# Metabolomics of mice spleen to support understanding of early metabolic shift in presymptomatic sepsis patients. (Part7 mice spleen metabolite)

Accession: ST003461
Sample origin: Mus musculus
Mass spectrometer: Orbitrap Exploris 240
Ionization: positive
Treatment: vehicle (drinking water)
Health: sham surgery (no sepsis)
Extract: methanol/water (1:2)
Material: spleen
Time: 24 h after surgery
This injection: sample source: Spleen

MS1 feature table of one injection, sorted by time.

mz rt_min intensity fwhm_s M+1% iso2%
821.591 7.79 3.7e5 3 - -
617.356 7.79 3.3e5 3 - -
123.080 7.79 2.6e5 10 - -
123.117 7.79 2.3e5 40 - -
841.575 7.79 2.0e5 3 - -
195.138 7.80 4.1e5 7 - -
789.102 7.80 2.8e5 3 - -
763.193 7.80 2.2e5 3 - -
346.222 7.81 8.3e5 3 - -
191.164 7.81 5.5e5 3 - -
219.138 7.81 2.9e5 7 - -
175.112 7.82 3.7e5 3 - -
966.375 7.82 2.4e5 4 - -
269.174 7.82 2.1e5 20 - -
448.218 7.83 1.8e6 3 - -
225.061 7.83 1.8e6 3 - -
225.043 7.83 7.1e5 3 - -
215.164 7.83 4.5e5 5 - -
237.079 7.83 4.4e5 3 - -
170.154 7.84 7.5e5 3 - -
240.196 7.84 5.1e5 3 - -
241.141 7.84 4.5e5 3 - -
183.138 7.84 3.0e5 7 - -
201.149 7.84 2.9e5 4 - -
265.104 7.85 1.0e6 3 - -
237.157 7.85 6.2e5 3 - -
308.170 7.85 6.2e5 4 - -
81.070 7.85 5.1e5 4 - -
137.132 7.85 3.1e5 3 - -
100.076 7.85 2.9e5 8 - -
317.243 7.86 7.0e5 3 - -
237.147 7.86 4.2e5 5 - -
442.337 7.86 3.9e5 5 - -
102.091 7.86 3.8e5 3 - -
185.154 7.86 2.2e5 6 - -
174.992 7.89 1.6e6 3 - -
534.255 7.89 1.2e6 3 - -
348.990 7.89 6.2e5 3 - -
350.987 7.89 5.7e5 3 - -
254.994 7.89 5.2e5 3 - -
